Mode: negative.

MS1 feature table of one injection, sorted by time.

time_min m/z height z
15.95 299.258 1.1e1 -
15.96 197.855 2.1e1 -
15.96 263.165 1.8e1 -
15.96 374.715 1.7e1 -
15.96 202.859 1.3e1 -
15.96 145.927 9.1e0 -
15.97 118.931 2.1e1 -
15.97 197.811 1.8e1 -
15.97 182.988 1.0e1 -
15.97 316.783 1.5e1 -
15.97 383.705 9.1e0 -
15.98 451.326 1.9e1 -
15.98 135.898 1.2e1 -
15.99 195.817 1.3e1 -
16.00 499.363 3.2e1 -
16.00 274.786 2.3e1 -
16.00 926.226 1.3e1 -
16.00 691.540 1.2e1 -
16.00 706.486 7.1e0 -
16.01 169.876 1.3e1 -
16.01 236.817 1.1e1 -
16.02 713.180 2.7e1 -
16.02 162.839 1.4e1 -
16.02 185.866 9.1e0 -
16.02 276.784 7.7e0 -
16.02 410.283 6.5e0 -
16.03 274.790 2.1e1 -
16.03 628.446 9.1e0 -
16.04 569.356 1.3e1 -
16.05 272.795 1.6e1 -
16.06 160.848 1.3e1 -
16.07 325.182 2.7e1 -
16.07 118.901 1.3e1 -
16.07 299.262 7.1e0 -
16.08 355.157 1.4e1 -
16.09 465.339 2.1e1 -
16.09 656.521 1.8e1 -
16.09 425.382 1.4e1 -
16.09 714.165 1.2e1 -
16.09 711.535 1.0e1 -
16.09 327.259 9.1e0 -
16.10 216.852 2.9e1 -
16.10 451.337 1.9e1 -
16.10 141.930 1.5e1 -
16.10 109.938 6.1e0 -
16.11 308.750 2.0e1 -
16.11 297.780 1.7e1 -
16.11 222.841 1.7e1 -
16.11 628.419 6.1e0 -
16.13 293.180 3.1e1 -
16.13 407.260 9.1e0 -
16.13 120.903 8.9e0 -
16.14 681.533 1.0e1 -
16.18 926.245 2.4e1 -
16.19 176.846 1.2e1 -
16.19 569.381 8.9e0 -
16.19 197.813 1.9e1 -
16.19 308.761 1.3e1 -
16.19 169.876 1.2e1 -
16.19 102.953 9.6e0 -
16.20 218.826 2.7e1 -
16.20 263.171 2.7e1 -
16.20 697.473 1.5e1 -
16.21 339.204 1.2e1 -
16.21 287.781 1.1e1 -
16.21 182.991 1.0e1 -
16.21 523.350 9.1e0 -
16.21 927.242 9.1e0 -
16.21 172.865 7.1e0 -
16.22 249.155 7.1e0 -
16.23 216.854 2.2e1 -
16.23 118.932 1.5e1 -
16.24 160.842 1.9e1 -
16.24 184.866 2.8e1 -
16.24 102.936 1.8e1 -
16.24 707.472 1.3e1 -
16.25 713.185 3.1e1 -
16.25 485.282 2.2e1 -
16.25 221.835 7.1e0 -
16.26 118.903 1.7e1 -
16.27 198.868 1.4e1 -
16.27 437.335 1.3e1 -
16.28 925.243 2.3e1 -
16.29 686.519 1.3e1 -
16.30 164.831 9.1e0 -
16.30 406.276 2.9e1 -
16.30 751.530 7.1e0 -
16.30 256.092 5.1e0 -
16.31 693.540 8.1e0 -
16.32 308.756 1.1e1 -
16.32 669.510 1.0e1 -
16.32 459.328 9.1e0 -
16.32 120.898 9.0e0 -
16.32 496.340 8.1e0 -
16.32 150.892 7.1e0 -
16.33 283.785 1.5e1 -
16.33 731.401 1.4e1 -
16.33 714.204 1.3e1 -
16.33 222.843 9.5e0 -
16.33 182.869 7.3e0 -
